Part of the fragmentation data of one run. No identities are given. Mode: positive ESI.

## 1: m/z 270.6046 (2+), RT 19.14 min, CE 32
#mz	relative abundance
108.942	215
108.960	226
110.957	538
182.886	216
198.881	376
199.890	509
200.898	999
201.895	465
214.913	895
216.891	747
217.894	319
218.890	659
223.956	264
224.949	601
228.937	439
229.880	215
238.967	293
242.960	366

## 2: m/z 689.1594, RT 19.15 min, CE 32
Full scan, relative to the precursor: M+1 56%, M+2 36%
#mz	relative abundance
50.988	22
73.047	49
290.055	24
302.814	41
516.382	24
689.160	999

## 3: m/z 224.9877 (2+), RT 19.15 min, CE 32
#mz	relative abundance
125.027	205
128.957	174
146.968	300
160.985	252
164.971	293
165.005	157
166.946	187
178.998	290
180.961	999
193.000	156
194.977	280
196.956	555
197.010	114
198.972	98
200.898	105
210.972	994
227.041	178
228.982	100

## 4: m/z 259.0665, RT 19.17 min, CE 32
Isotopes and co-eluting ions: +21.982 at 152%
#mz	relative abundance
67.935	87
167.019	115
183.016	75
185.030	314
197.030	147
201.024	93
201.866	71
203.881	40
213.028	41
215.040	972
218.867	219
219.876	200
220.882	65
227.052	95
245.051	999

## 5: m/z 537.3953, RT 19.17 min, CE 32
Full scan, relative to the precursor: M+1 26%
#mz	relative abundance
57.034	10
57.070	9
71.085	21
85.101	12
302.804	17
537.396	999

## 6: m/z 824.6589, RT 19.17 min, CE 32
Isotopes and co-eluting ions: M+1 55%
#mz	relative abundance
184.074	15
203.054	9
206.143	11
644.596	11
824.660	999

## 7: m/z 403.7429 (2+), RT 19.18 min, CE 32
#mz	relative abundance
80.947	243
129.019	319
202.875	266
218.871	266
233.614	229
269.604	357
284.265	263
294.313	236
339.200	327
342.892	500
349.912	261
357.207	272
358.169	446
359.171	654
360.170	265
360.894	325
494.154	290
495.161	999

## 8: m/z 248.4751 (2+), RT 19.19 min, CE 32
#mz	relative abundance
96.938	164
115.075	153
128.965	139
146.974	315
147.991	252
159.064	417
186.007	192
188.021	542
189.009	252
220.444	405
227.451	999
227.953	295
229.450	228
233.153	138
234.032	291
235.015	128
236.459	304
289.922	221

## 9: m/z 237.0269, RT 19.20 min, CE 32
#mz	relative abundance
71.049	226
73.047	89
76.933	90
93.936	84
94.944	92
106.944	529
108.959	999
120.960	116
122.975	135
126.970	127
148.971	98
150.990	130
191.019	149
205.005	100
207.067	93
209.033	139
222.953	184
223.064	494

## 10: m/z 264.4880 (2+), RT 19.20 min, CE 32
#mz	relative abundance
74.937	62
96.937	99
128.964	78
146.975	179
218.447	58
220.444	266
220.946	83
226.955	64
227.452	999
227.952	337
229.450	92
229.949	62
234.459	474
234.961	155
236.457	427
236.957	159
243.465	183
289.919	130

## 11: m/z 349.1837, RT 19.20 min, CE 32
#mz	relative abundance
64.977	8
82.943	9
84.937	10
95.088	8
139.016	19
199.873	12
200.878	64
201.887	10
214.895	10
216.873	58
217.880	13
218.891	65
228.874	15
232.905	9
272.983	69
302.947	67
320.961	95
349.183	999

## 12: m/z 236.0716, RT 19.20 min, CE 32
#mz	relative abundance
51.940	163
83.930	150
105.034	161
106.944	139
106.963	194
107.962	999
108.959	249
125.972	357
127.968	120
130.944	140
174.006	809
175.998	191
176.023	398
189.958	125
204.017	121
207.968	124
208.048	131
221.955	129

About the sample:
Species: Homo sapiens
MS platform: Thermo Q Exactive HF-X Orbitrap
Clinical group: low semen quality
Birth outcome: Live birth
Material: seminal plasma
Run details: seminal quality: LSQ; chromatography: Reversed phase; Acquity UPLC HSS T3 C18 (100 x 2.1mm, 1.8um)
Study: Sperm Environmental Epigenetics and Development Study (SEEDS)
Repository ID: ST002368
